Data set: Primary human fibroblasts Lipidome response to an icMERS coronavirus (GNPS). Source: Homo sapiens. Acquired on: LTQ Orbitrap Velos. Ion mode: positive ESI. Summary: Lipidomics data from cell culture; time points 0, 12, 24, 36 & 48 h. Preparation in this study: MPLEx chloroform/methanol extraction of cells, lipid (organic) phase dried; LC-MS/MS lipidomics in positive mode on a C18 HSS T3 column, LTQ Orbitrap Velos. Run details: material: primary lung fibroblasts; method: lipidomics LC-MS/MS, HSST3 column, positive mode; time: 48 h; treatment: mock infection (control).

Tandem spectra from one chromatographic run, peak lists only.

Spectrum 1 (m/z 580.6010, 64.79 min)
123.071 (27) 167.055 (36) 191.150 (18) 239.255 (16) 256.237 (13) 267.286 (21) 284.286 (13) 285.300 (12) 295.318 (15) 313.342 (70) 314.392 (33) 323.385 (21) 423.478 (25) 506.685 (38) 522.666 (30) 527.653 (113) 534.658 (46) 544.782 (49) 545.654 (1000) 546.584 (27) 561.702 (45) 562.698 (256) 563.658 (430)

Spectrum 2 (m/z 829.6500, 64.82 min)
184.002 (142) 688.073 (131) 688.735 (1000) 689.621 (36) 769.879 (12) 770.812 (11) 810.941 (20) 811.874 (98)

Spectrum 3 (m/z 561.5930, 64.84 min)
123.124 (36) 137.134 (28) 139.147 (18) 151.146 (37) 165.188 (30) 179.218 (24) 207.194 (25) 221.199 (21) 225.269 (21) 249.269 (18) 267.265 (27) 291.333 (24) 309.324 (32) 319.340 (19) 323.389 (36) 333.407 (18) 337.413 (43) 365.430 (44) 393.480 (46) 407.479 (55) 417.511 (22) 435.529 (61) 445.521 (26) 449.517 (39) 477.578 (78) 485.569 (17) 501.593 (35) 515.629 (44) 517.689 (20) 519.713 (47) 523.703 (18) 525.734 (96) 529.748 (23) 542.700 (99) 543.689 (1000) 544.651 (70)

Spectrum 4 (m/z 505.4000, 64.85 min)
109.142 (51) 111.083 (26) 137.030 (65) 151.145 (88) 153.165 (23) 165.156 (34) 179.099 (45) 193.213 (83) 221.246 (30) 235.284 (25) 267.290 (27) 281.196 (39) 283.078 (39) 306.297 (79) 307.227 (44) 309.354 (21) 335.379 (24) 337.343 (48) 341.157 (27) 351.396 (37) 361.276 (44) 379.429 (60) 393.397 (41) 416.775 (30) 417.471 (31) 431.443 (56) 433.379 (50) 435.504 (32) 445.659 (31) 449.656 (48) 469.534 (87) 473.462 (92) 475.529 (31) 487.503 (1000) 488.501 (81) 496.954 (34)

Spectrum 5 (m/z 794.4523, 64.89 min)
125.000 (11) 162.955 (10) 184.073 (463) 252.268 (115) 264.268 (1000) 266.283 (10) 282.278 (113) 368.387 (23) 395.387 (12) 602.621 (16) 614.623 (28) 616.637 (52) 632.632 (35)

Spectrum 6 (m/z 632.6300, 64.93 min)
262.294 (260) 263.284 (303) 264.289 (174) 266.329 (42) 280.290 (32) 281.275 (37) 282.282 (22) 284.329 (50) 349.392 (21) 366.407 (54) 368.428 (22) 369.437 (32) 601.781 (47) 602.758 (108) 613.010 (30) 613.800 (364) 614.756 (1000) 615.743 (26)

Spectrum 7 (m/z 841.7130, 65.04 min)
184.010 (1000) 656.652 (50) 700.773 (28) 764.797 (24) 780.823 (14) 781.753 (122) 782.734 (130) 783.820 (28) 794.659 (13) 798.783 (16) 822.853 (24) 823.843 (458) 824.786 (22)

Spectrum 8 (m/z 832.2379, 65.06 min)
125.000 (11) 147.065 (23) 149.044 (373) 167.055 (103) 184.073 (379) 185.076 (38) 186.077 (18) 207.031 (16) 221.084 (426) 223.063 (16) 225.042 (219) 227.022 (11) 239.094 (257) 266.998 (37) 281.051 (316) 285.009 (291) 295.102 (23) 299.061 (516) 326.964 (29) 341.017 (152) 344.975 (119) 355.069 (1000) 359.028 (286) 373.079 (20) 400.984 (96) 415.036 (234) 418.994 (66) 429.088 (59) 460.950 (17) 475.001 (15) 489.053 (18)

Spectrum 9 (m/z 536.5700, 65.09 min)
281.067 (174) 284.333 (31) 438.529 (66) 478.678 (20) 501.669 (33) 503.190 (296) 517.922 (68) 519.105 (1000) 519.813 (72)

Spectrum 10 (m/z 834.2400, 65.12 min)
149.044 (603) 151.041 (78) 167.055 (165) 184.073 (226) 221.083 (522) 222.084 (138) 223.080 (126) 225.042 (294) 226.042 (67) 227.038 (68) 239.094 (382) 240.095 (86) 241.091 (73) 281.050 (364) 282.050 (97) 283.048 (146) 285.009 (356) 286.009 (105) 287.006 (119) 299.061 (588) 300.062 (200) 301.058 (240) 341.017 (156) 343.015 (79) 344.975 (111) 355.069 (1000) 356.070 (485) 357.067 (631) 359.027 (279) 360.028 (134) 361.024 (196) 400.982 (72) 402.982 (77) 415.036 (170) 416.036 (111) 417.034 (198)

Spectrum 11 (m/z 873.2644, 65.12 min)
95.086 (23) 106.890 (25) 120.988 (21) 123.115 (30) 146.982 (56) 184.073 (1000) 185.076 (52) 207.935 (19) 246.088 (42) 309.156 (22) 315.262 (21) 384.436 (22) 461.008 (24) 521.604 (25) 630.549 (24) 689.576 (61) 761.497 (31) 813.577 (39) 836.985 (24) 854.826 (28)

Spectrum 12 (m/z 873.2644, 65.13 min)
184.150 (96) 246.129 (30) 478.507 (29) 549.181 (34) 588.625 (29) 593.596 (34) 599.598 (65) 617.727 (29) 645.695 (27) 687.824 (479) 688.994 (104) 689.771 (61) 731.860 (50) 760.777 (29) 761.812 (84) 772.841 (38) 785.077 (45) 795.046 (36) 798.911 (34) 800.297 (38) 808.899 (34) 809.955 (40) 812.004 (28) 813.050 (119) 813.809 (1000) 814.828 (625) 815.855 (78) 817.762 (102) 827.028 (67) 827.934 (31) 836.999 (109) 838.163 (71) 840.923 (91) 841.870 (34) 855.069 (701) 855.942 (367)

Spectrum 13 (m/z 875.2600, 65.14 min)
184.034 (421) 547.609 (43) 550.525 (119) 551.485 (41) 556.580 (34) 558.645 (35) 564.854 (50) 599.631 (33) 601.342 (194) 606.710 (59) 619.385 (45) 689.793 (803) 690.927 (391) 712.596 (44) 733.729 (1000) 734.743 (687) 751.682 (131) 752.750 (37) 789.827 (53) 814.248 (40) 814.872 (127) 815.825 (514) 816.854 (353) 817.805 (37) 818.713 (89) 819.961 (34) 831.723 (935) 832.773 (458) 833.685 (36) 838.895 (122) 840.134 (63) 842.920 (83) 843.823 (45) 856.938 (665) 857.950 (515) 858.925 (63)

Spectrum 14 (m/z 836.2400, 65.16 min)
149.044 (447) 151.041 (174) 167.055 (147) 184.073 (601) 221.084 (411) 222.084 (168) 223.080 (256) 225.042 (213) 227.038 (155) 239.094 (240) 240.095 (101) 241.091 (117) 281.050 (219) 282.051 (132) 283.047 (217) 285.009 (198) 286.009 (118) 287.005 (203) 299.061 (413) 300.061 (232) 301.058 (376) 302.059 (110) 343.014 (140) 355.069 (469) 356.069 (526) 357.066 (1000) 358.067 (364) 359.061 (265) 360.028 (126) 361.025 (240) 417.034 (238) 418.033 (89) 419.032 (105) 652.597 (336) 653.604 (95) 776.589 (141)

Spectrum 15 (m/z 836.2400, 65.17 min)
184.110 (32) 221.107 (42) 267.005 (72) 268.047 (45) 269.023 (64) 281.090 (173) 282.065 (118) 283.070 (214) 284.128 (66) 285.032 (45) 341.061 (30) 342.169 (33) 343.068 (46) 355.096 (548) 356.102 (526) 357.119 (1000) 358.103 (477) 359.111 (298) 429.238 (48) 430.132 (40) 431.179 (148) 432.185 (64) 433.102 (77) 503.322 (38) 504.210 (57) 505.202 (169) 506.199 (96) 507.190 (170) 579.179 (55) 581.181 (49) 651.662 (52) 776.715 (426) 777.704 (250) 779.886 (42) 817.874 (50) 819.116 (165)

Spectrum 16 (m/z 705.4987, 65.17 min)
184.073 (107) 327.077 (275) 453.218 (690) 454.223 (11) 579.358 (1000) 580.365 (21) 705.499 (731)

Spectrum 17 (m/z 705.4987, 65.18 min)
184.085 (13) 453.327 (109) 579.433 (1000) 580.135 (40) 658.768 (12) 686.792 (16) 687.803 (18)

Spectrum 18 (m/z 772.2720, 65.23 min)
125.000 (18) 147.065 (27) 149.044 (464) 167.055 (126) 184.073 (1000) 207.032 (47) 209.011 (22) 221.084 (774) 225.042 (597) 227.022 (27) 239.094 (495) 281.051 (238) 285.009 (26) 295.102 (269) 299.061 (377) 309.278 (32) 313.113 (54) 339.289 (33) 341.018 (12) 355.069 (97) 359.028 (21) 369.121 (110)

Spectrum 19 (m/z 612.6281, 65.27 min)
169.191 (28) 191.194 (92) 221.223 (35) 223.177 (29) 262.295 (556) 264.328 (252) 281.198 (50) 282.228 (27) 283.210 (43) 355.129 (489) 356.127 (349) 357.159 (1000) 358.309 (41) 373.148 (39) 487.711 (29) 505.589 (60) 507.652 (41) 524.652 (57) 529.693 (41) 540.680 (51) 541.727 (59) 547.772 (111) 549.756 (29) 552.851 (41) 554.742 (64) 555.683 (49) 556.563 (34) 559.680 (79) 561.812 (37) 568.847 (46) 576.818 (36) 577.736 (95) 579.218 (81) 593.857 (80) 594.824 (539) 595.680 (176)

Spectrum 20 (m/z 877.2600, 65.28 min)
184.048 (1000) 185.043 (65) 525.684 (24) 552.531 (39) 566.713 (28) 602.705 (44) 603.661 (27) 606.806 (29) 691.851 (43) 694.814 (55) 708.709 (27) 729.883 (24) 735.805 (594) 736.757 (511) 747.723 (34) 756.047 (26) 758.529 (25) 774.867 (24) 817.116 (72) 817.872 (112) 818.900 (149) 819.912 (36) 821.896 (30) 827.828 (32) 832.813 (28) 833.845 (184) 834.692 (46) 841.117 (70) 841.899 (39) 844.866 (53) 845.844 (30) 846.896 (40) 850.187 (44) 858.990 (226) 859.973 (211) 861.059 (37)

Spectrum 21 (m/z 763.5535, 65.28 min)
183.992 (1000) 185.011 (123) 186.002 (49) 283.146 (20) 322.184 (25) 378.403 (30) 389.462 (80) 401.451 (34) 407.429 (78) 415.417 (18) 433.509 (62) 451.541 (18) 479.531 (17) 493.544 (218) 506.312 (21) 507.492 (87) 521.467 (36) 551.625 (37) 577.664 (48) 578.613 (396) 579.564 (27) 622.713 (40) 639.756 (27) 665.752 (25) 689.894 (19) 702.890 (32) 703.832 (44) 705.769 (37) 707.682 (50) 727.955 (40) 728.913 (19) 730.823 (30) 731.709 (71) 744.787 (167) 745.820 (318) 746.739 (101)

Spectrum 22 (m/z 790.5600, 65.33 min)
184.061 (432) 185.041 (84) 186.030 (18) 401.459 (12) 433.460 (20) 493.500 (23) 494.471 (25) 605.659 (1000) 606.422 (29) 649.660 (52) 692.706 (10) 730.976 (17) 747.678 (20) 758.868 (11) 771.852 (39) 772.907 (62) 773.848 (13)

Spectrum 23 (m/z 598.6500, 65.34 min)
201.126 (848) 202.130 (452) 204.138 (374) 219.136 (187) 246.184 (1000) 262.252 (157) 526.502 (181) 554.525 (220) 579.622 (481) 597.124 (163)

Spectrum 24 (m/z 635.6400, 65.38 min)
245.176 (184) 257.125 (77) 284.200 (45) 299.212 (34) 301.209 (107) 309.226 (30) 313.232 (164) 324.344 (39) 337.411 (30) 341.420 (31) 355.327 (47) 357.403 (78) 366.411 (64) 369.304 (100) 429.463 (405) 430.453 (200) 431.482 (49) 465.281 (34) 523.481 (112) 551.665 (30) 557.624 (32) 561.635 (57) 573.220 (33) 575.470 (97) 577.098 (80) 577.808 (86) 579.648 (402) 589.689 (97) 591.787 (37) 593.665 (61) 599.741 (149) 605.710 (47) 607.828 (33) 617.693 (1000) 618.691 (408) 620.560 (44)

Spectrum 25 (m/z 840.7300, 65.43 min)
98.984 (15) 104.107 (18) 109.101 (16) 125.000 (58) 146.981 (154) 184.073 (1000) 185.076 (50) 186.079 (10) 207.999 (17) 350.212 (10) 635.653 (31) 655.611 (10) 656.625 (24) 657.629 (153) 775.550 (17) 781.635 (15) 822.775 (16)

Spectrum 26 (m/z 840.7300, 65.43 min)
184.086 (84) 585.762 (11) 633.705 (21) 654.815 (15) 655.714 (309) 656.795 (19) 657.830 (32) 660.860 (57) 678.995 (24) 699.867 (112) 728.852 (11) 742.824 (12) 753.565 (31) 759.930 (10) 763.083 (10) 763.780 (27) 764.791 (10) 780.884 (163) 781.775 (1000) 782.739 (46) 791.868 (13) 793.766 (67) 797.840 (29) 804.983 (15) 808.825 (14) 822.859 (432) 823.981 (42)

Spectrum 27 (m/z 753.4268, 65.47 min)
263.252 (10) 340.027 (191) 361.386 (352) 362.304 (25) 364.383 (19) 379.414 (1000) 380.277 (30) 392.343 (130) 393.409 (110) 611.988 (11) 612.728 (30) 622.870 (60) 693.771 (17) 694.861 (19) 695.725 (18) 696.673 (134) 697.677 (131) 707.804 (12) 709.747 (23) 710.643 (13) 717.315 (17) 734.798 (93) 736.250 (687) 737.083 (18)

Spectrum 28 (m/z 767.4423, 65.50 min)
184.034 (25) 264.265 (31) 277.274 (12) 340.016 (168) 375.432 (372) 393.412 (1000) 394.225 (13) 586.736 (48) 587.776 (26) 604.697 (15) 622.795 (16) 625.655 (56) 626.624 (312) 636.909 (55) 637.847 (12) 642.764 (14) 650.881 (87) 655.714 (20) 669.743 (31) 693.721 (47) 707.074 (14) 707.728 (42) 708.658 (49) 709.929 (36) 710.741 (43) 711.691 (366) 721.932 (11) 722.838 (17) 723.721 (55) 724.623 (22) 731.900 (13) 732.920 (18) 734.920 (12) 748.931 (130) 749.961 (559) 750.648 (313)

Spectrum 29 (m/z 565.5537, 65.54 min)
113.088 (38) 127.131 (55) 141.163 (76) 155.124 (111) 165.195 (31) 169.114 (128) 183.182 (95) 197.171 (89) 211.189 (51) 239.228 (71) 253.247 (217) 257.287 (43) 267.282 (41) 268.245 (69) 281.289 (419) 282.296 (135) 291.327 (164) 297.314 (223) 298.354 (54) 299.301 (147) 309.328 (1000) 310.292 (97) 505.568 (37) 506.708 (56) 519.659 (42) 520.664 (33) 523.708 (53) 528.721 (36) 529.641 (55) 532.747 (40) 533.668 (43) 536.665 (624) 537.665 (502) 546.678 (308) 547.669 (679) 548.533 (109)

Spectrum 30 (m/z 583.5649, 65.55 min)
159.159 (15) 163.122 (23) 187.141 (17) 191.191 (47) 205.255 (26) 229.229 (48) 247.212 (15) 282.309 (52) 283.311 (47) 284.324 (28) 301.362 (20) 313.342 (123) 331.151 (21) 401.363 (20) 471.473 (22) 499.563 (16) 513.743 (27) 518.992 (21) 519.616 (28) 524.318 (13) 525.584 (42) 527.444 (219) 528.633 (21) 530.692 (20) 536.511 (21) 537.712 (51) 538.605 (16) 540.644 (17) 541.653 (15) 546.778 (14) 547.750 (23) 548.712 (112) 554.713 (14) 564.642 (155) 565.642 (1000) 566.628 (230)

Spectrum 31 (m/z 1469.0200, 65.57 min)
575.667 (214) 586.153 (122) 603.860 (146) 652.275 (156) 669.618 (171) 761.658 (148) 774.533 (176) 788.811 (140) 816.934 (130) 841.952 (127) 851.722 (403) 852.616 (163) 869.654 (581) 870.609 (284) 871.586 (1000) 879.504 (285) 896.886 (207) 897.631 (692) 904.835 (249) 1036.975 (221) 1060.994 (123) 1080.244 (128) 1166.319 (157) 1201.964 (147) 1225.461 (146) 1355.414 (159) 1361.895 (144) 1367.674 (132) 1394.386 (150) 1410.749 (181) 1424.324 (276) 1433.855 (222) 1437.554 (316) 1450.564 (366) 1451.367 (956) 1454.717 (134)

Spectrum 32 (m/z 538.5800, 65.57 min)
284.294 (324) 285.298 (367) 286.301 (50) 538.582 (1000)

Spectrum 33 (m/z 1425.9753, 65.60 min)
577.606 (214) 761.890 (200) 786.798 (262) 800.742 (230) 801.742 (227) 814.868 (235) 823.864 (339) 837.632 (511) 848.766 (349) 849.804 (872) 850.711 (725) 851.629 (1000) 852.713 (214) 853.595 (227) 865.736 (639) 875.873 (423) 876.591 (497) 877.680 (500) 878.794 (361) 879.610 (249) 891.741 (495) 1199.343 (180) 1212.219 (242) 1234.124 (227) 1261.334 (182) 1270.364 (270) 1294.426 (199) 1363.346 (322) 1365.383 (281) 1366.639 (616) 1367.275 (319) 1380.651 (264) 1382.074 (272) 1407.338 (629) 1408.351 (823) 1415.931 (484)

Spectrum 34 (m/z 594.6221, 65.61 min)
95.085 (44) 97.101 (36) 109.101 (38) 111.116 (19) 123.117 (27) 130.086 (16) 137.131 (11) 155.117 (16) 170.141 (12) 239.236 (407) 254.283 (72) 267.267 (997) 268.300 (16) 272.294 (47) 282.275 (10) 282.314 (28) 295.299 (1000) 296.331 (10) 298.310 (18) 300.325 (62) 309.326 (20) 310.308 (114) 310.352 (14) 311.313 (102) 323.330 (500) 324.360 (14) 326.340 (10) 327.336 (56) 328.362 (44) 338.343 (15) 356.386 (26) 481.517 (15) 536.575 (144) 576.605 (295) 594.614 (934)

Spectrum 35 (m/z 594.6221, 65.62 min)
227.259 (17) 239.254 (208) 255.245 (18) 267.268 (711) 268.132 (30) 270.326 (20) 272.317 (83) 283.340 (17) 295.344 (955) 296.311 (41) 298.351 (22) 300.353 (161) 311.345 (54) 323.389 (628) 328.376 (224) 367.367 (21) 409.389 (23) 437.428 (23) 465.566 (20) 481.590 (42) 520.512 (16) 534.490 (32) 536.670 (699) 537.640 (18) 538.620 (18) 541.697 (30) 548.743 (25) 558.807 (20) 559.701 (96) 560.782 (29) 564.938 (17) 565.792 (35) 566.736 (22) 575.804 (80) 576.716 (1000) 577.643 (621)

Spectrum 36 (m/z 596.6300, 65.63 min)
173.175 (54) 201.115 (210) 240.254 (42) 268.273 (174) 269.305 (57) 296.312 (220) 297.316 (133) 300.369 (88) 323.350 (57) 340.416 (157) 521.732 (104) 536.575 (51) 538.691 (103) 543.736 (91) 560.757 (121) 561.687 (257) 577.716 (176) 578.699 (831) 579.692 (1000)

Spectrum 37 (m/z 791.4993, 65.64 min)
93.069 (11) 95.085 (75) 97.101 (38) 109.101 (39) 110.105 (17) 111.116 (23) 123.117 (18) 124.999 (17) 125.133 (16) 137.132 (12) 184.073 (1000) 185.077 (125) 186.077 (92) 262.252 (22) 264.268 (68) 282.280 (12) 322.013 (62) 370.369 (14) 370.392 (14) 372.988 (11) 389.660 (17) 513.325 (12) 538.384 (12) 560.609 (29) 570.446 (14) 651.529 (31) 668.629 (117) 670.142 (12) 731.656 (12) 761.072 (13)

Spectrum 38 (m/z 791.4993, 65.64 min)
184.082 (147) 185.205 (22) 186.143 (30) 249.312 (15) 322.033 (205) 323.106 (57) 362.448 (25) 417.513 (149) 436.519 (1000) 520.669 (42) 550.807 (17) 560.807 (54) 568.754 (19) 605.706 (57) 606.660 (88) 607.679 (516) 612.749 (53) 630.790 (34) 651.671 (394) 652.751 (17) 660.862 (20) 667.647 (17) 668.762 (285) 694.809 (15) 732.140 (17) 733.032 (23) 733.706 (40) 736.612 (35) 749.029 (25) 749.750 (32) 757.151 (27) 760.975 (23) 762.689 (31) 773.889 (152) 774.985 (346) 775.626 (215)

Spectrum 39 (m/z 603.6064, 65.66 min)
207.206 (32) 252.268 (41) 253.277 (41) 265.264 (33) 267.217 (39) 281.287 (43) 295.285 (49) 309.334 (57) 323.346 (69) 333.368 (31) 337.389 (65) 351.344 (76) 365.398 (76) 379.407 (92) 389.456 (33) 393.441 (90) 407.446 (102) 421.452 (113) 435.499 (121) 449.508 (110) 463.542 (129) 477.540 (126) 487.671 (45) 491.579 (96) 501.682 (47) 505.602 (104) 519.568 (130) 533.641 (72) 545.638 (56) 547.713 (79) 557.663 (38) 567.691 (109) 573.764 (31) 584.760 (58) 585.699 (1000) 586.594 (50)

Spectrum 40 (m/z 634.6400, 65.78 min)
95.085 (24) 97.101 (18) 109.101 (18) 121.101 (19) 123.117 (10) 135.117 (12) 252.268 (94) 253.271 (127) 254.274 (39) 264.268 (708) 265.271 (1000) 266.275 (345) 268.299 (71) 282.279 (168) 283.282 (236) 284.285 (86) 286.310 (14) 368.388 (17) 369.392 (33) 370.394 (18) 604.630 (13) 616.632 (99)
